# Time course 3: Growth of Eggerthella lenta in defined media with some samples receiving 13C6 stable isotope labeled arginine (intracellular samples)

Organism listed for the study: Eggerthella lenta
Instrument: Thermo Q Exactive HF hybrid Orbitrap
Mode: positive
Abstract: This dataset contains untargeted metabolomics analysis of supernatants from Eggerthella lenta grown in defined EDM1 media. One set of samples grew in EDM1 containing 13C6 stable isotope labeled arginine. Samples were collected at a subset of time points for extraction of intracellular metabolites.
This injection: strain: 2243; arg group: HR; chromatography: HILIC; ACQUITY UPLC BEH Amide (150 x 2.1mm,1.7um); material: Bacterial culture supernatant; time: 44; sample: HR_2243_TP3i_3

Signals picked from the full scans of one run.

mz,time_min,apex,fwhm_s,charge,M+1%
675.818,5.01,7.3e4,12,-,-
389.254,5.01,7.3e4,16,-,-
606.370,5.01,6.9e4,13,-,-
684.824,5.01,5.0e4,5,-,-
269.223,5.01,4.8e4,4,-,-
158.035,5.01,4.6e4,10,-,-
155.118,5.02,1.3e5,40,-,-
112.967,5.02,4.8e4,27,-,-
129.066,5.02,4.6e4,45,-,-
676.218,5.02,4.5e4,5,-,-
184.540,5.03,8.3e4,11,-,-
667.013,5.03,7.5e4,8,-,-
91.113,5.04,1.7e5,4,-,-
61.011,5.04,1.7e5,4,-,-
60.081,5.04,1.5e5,6,-,-
61.040,5.05,4.8e5,37,-,-
214.131,5.05,6.1e4,5,-,-
100.078,5.05,5.1e4,11,-,-
90.041,5.05,4.7e4,4,-,-
214.035,5.06,2.5e5,4,-,-
141.953,5.06,2.2e5,15,-,-
163.991,5.06,1.2e5,44,-,-
218.175,5.06,8.9e4,4,-,-
98.014,5.06,7.5e4,45,-,-
217.098,5.06,6.5e4,11,-,-
562.344,5.06,6.0e4,16,-,-
109.023,5.06,5.9e4,37,-,-
196.122,5.06,5.9e4,7,-,-
584.859,5.06,4.8e4,13,-,-
334.223,5.07,2.8e5,3,-,-
125.090,5.07,7.7e4,34,-,-
214.109,5.08,3.5e5,16,-,-
134.111,5.09,6.9e5,4,-,-
130.098,5.09,2.0e5,4,-,-
214.116,5.09,1.7e5,27,-,-
102.085,5.09,8.7e4,3,-,-
584.357,5.09,6.7e4,15,-,-
196.188,5.09,5.4e4,12,-,-
606.872,5.09,4.6e4,14,-,-
226.144,5.09,4.5e4,3,-,-
143.959,5.09,4.3e5,18,-,-
110.522,5.09,8.0e4,12,-,-
119.086,5.09,8.0e4,78,-,-
610.214,5.09,5.8e4,5,-,-
345.895,5.09,5.4e4,5,-,-
431.824,5.09,5.1e4,10,-,-
223.054,5.09,5.1e4,6,-,-
122.964,5.09,4.7e4,18,-,-
135.102,5.09,4.5e4,64,-,-
198.177,5.11,2.8e5,18,-,-
182.977,5.11,1.7e5,19,-,-
214.060,5.11,1.2e5,7,-,-
146.027,5.11,1.0e5,59,-,-
135.081,5.11,8.8e4,159,-,-
165.114,5.11,5.8e4,63,-,-
632.393,5.11,4.9e4,4,-,-
196.144,5.11,4.8e4,13,-,-
215.151,5.11,4.4e4,32,-,-
97.514,5.12,1.5e5,16,-,-
99.014,5.12,1.2e5,8,-,-
140.967,5.12,5.9e4,9,-,-
617.718,5.12,5.7e4,5,-,-
103.131,5.12,4.6e4,5,-,-
625.056,5.12,6.1e4,5,-,-
220.170,5.12,5.6e4,113,-,-
159.027,5.13,4.7e4,8,-,-
214.205,5.14,5.1e4,47,-,-
77.039,5.15,6.9e5,13,-,-
214.067,5.15,2.5e5,10,-,-
213.213,5.15,1.3e5,9,-,-
202.144,5.15,8.5e4,5,-,-
214.053,5.15,6.9e4,6,-,-
175.119,5.16,8.1e4,40,-,-
73.065,5.17,4.1e5,32,-,-
73.076,5.17,2.3e5,29,-,-
213.208,5.17,9.9e4,15,-,-
74.099,5.18,7.5e4,5,-,-
628.383,5.19,5.4e4,14,-,-
650.898,5.19,4.4e4,7,-,-
196.118,5.20,6.8e4,13,-,-
214.031,5.21,3.3e5,13,1,11
74.085,5.21,4.4e4,42,-,-
136.062,5.22,1.3e5,6,-,-
117.102,5.22,1.0e5,48,-,-
99.014,5.22,1.0e5,11,-,-
222.149,5.22,8.9e4,5,-,-
214.123,5.22,7.6e4,11,-,-
650.397,5.22,6.3e4,8,-,-
141.928,5.22,5.4e4,25,-,-
224.988,5.22,4.5e4,7,-,-
213.197,5.22,4.4e4,3,-,-
92.037,5.23,3.0e5,13,-,-
102.091,5.23,2.7e5,5,-,-
97.076,5.23,8.1e4,41,-,-
99.092,5.23,6.4e4,4,-,-
89.060,5.23,6.0e4,103,-,-
672.409,5.24,5.3e4,8,2,81
141.967,5.26,6.3e4,9,-,-
126.103,5.27,4.9e4,37,-,-
215.104,5.28,1.3e5,7,-,-
214.977,5.28,9.0e4,11,-,-
196.188,5.28,6.3e4,8,-,-
214.051,5.28,5.5e4,9,-,-
142.004,5.29,1.8e5,29,-,-
320.207,5.29,1.5e5,3,-,-
217.098,5.29,6.4e4,23,-,-
204.087,5.29,4.9e4,3,-,-
77.039,5.30,6.7e5,8,-,-
214.036,5.30,1.6e5,2,-,-
141.952,5.32,1.2e5,15,-,-
148.097,5.32,1.2e5,6,-,-
96.961,5.32,7.5e4,6,-,-
196.119,5.32,6.7e4,16,-,-
228.232,5.32,5.4e4,12,-,-
214.130,5.32,4.8e4,7,-,-
159.027,5.32,4.5e4,18,-,-
101.096,5.33,9.2e4,42,-,-
208.181,5.33,9.1e4,10,-,-
202.143,5.33,7.4e4,5,-,-
214.156,5.33,5.5e4,10,-,-
214.149,5.34,2.9e5,5,-,-
214.311,5.34,4.7e4,6,-,-
136.062,5.36,1.7e5,21,-,-
198.160,5.36,7.1e4,32,-,-
562.344,5.36,6.1e4,10,2,45
77.039,5.37,6.9e5,4,-,-
143.959,5.37,3.1e5,15,-,-
196.180,5.37,2.2e5,17,-,-
145.097,5.37,1.0e5,52,-,-
218.091,5.37,5.5e4,50,-,-
127.087,5.37,5.2e4,46,-,-
540.330,5.37,5.1e4,5,-,-
214.144,5.38,2.3e5,7,-,-
302.196,5.38,2.1e5,4,-,-
214.041,5.38,6.1e4,9,-,-
132.066,5.38,4.9e4,10,-,-
74.094,5.39,7.7e4,10,-,-
87.092,5.39,7.4e5,4,-,-
214.071,5.39,4.2e5,13,-,-
258.170,5.39,3.1e5,3,-,-
214.150,5.39,2.5e5,5,-,-
196.153,5.39,7.8e4,13,-,-
215.109,5.39,5.8e4,5,-,-
214.049,5.40,8.3e4,9,-,-
214.057,5.40,8.2e4,6,-,-
252.045,5.40,5.5e4,18,-,-
277.860,5.40,5.3e4,49,-,-
158.081,5.40,5.2e4,51,-,-
210.185,5.40,4.7e4,20,-,-
102.128,5.41,3.7e5,64,-,-
159.113,5.41,3.1e5,68,-,-
111.092,5.41,1.6e5,125,-,-
98.984,5.41,7.7e4,3,-,-
392.247,5.41,7.3e4,25,-,-
214.137,5.41,7.1e4,13,-,-
96.961,5.41,5.7e4,22,-,-
585.375,5.41,4.8e4,4,-,-
127.073,5.42,5.3e5,4,-,-
293.191,5.42,1.6e5,4,2,33
209.946,5.42,5.0e4,28,-,-
214.122,5.43,7.7e4,4,-,-
289.158,5.43,4.7e4,13,-,-
131.118,5.44,3.6e5,116,-,-
214.972,5.44,1.6e5,17,-,-
182.976,5.44,8.3e4,10,-,-
226.090,5.44,7.6e4,6,-,-
143.118,5.44,4.9e4,19,-,-
146.081,5.46,1.4e5,130,-,-
141.953,5.46,9.8e4,14,-,-
300.127,5.46,8.3e4,4,-,-
160.116,5.46,4.5e4,8,-,-
73.065,5.47,3.7e5,19,-,-
214.033,5.47,3.2e5,16,-,-
213.208,5.47,9.4e4,16,-,-
182.994,5.47,8.5e4,15,-,-
127.058,5.47,5.3e4,8,-,-
182.165,5.47,5.0e4,14,-,-
115.087,5.48,4.2e5,88,-,-
76.076,5.48,2.3e5,5,-,-
134.081,5.48,1.2e5,4,-,-
215.103,5.48,1.1e5,7,-,-
198.194,5.48,7.8e4,7,-,-
99.014,5.48,6.3e4,3,-,-
371.316,5.48,5.3e4,17,-,-
173.128,5.48,4.8e4,17,-,-
77.039,5.49,6.8e5,11,-,-
126.055,5.49,7.2e4,12,-,-
215.109,5.49,5.6e4,5,-,-
214.112,5.50,2.1e5,10,-,-
196.152,5.50,6.8e4,8,-,-
122.097,5.53,1.0e5,35,-,-
219.048,5.53,6.8e4,46,-,-
293.191,5.54,1.6e5,4,-,-
214.057,5.54,1.0e5,10,-,-
90.055,5.55,4.4e5,90,-,-
70.065,5.55,2.8e5,9,-,-
306.191,5.55,9.3e4,2,-,-
121.065,5.55,7.4e4,11,-,-
106.050,5.55,6.0e4,22,-,-
84.045,5.55,5.9e4,39,-,-
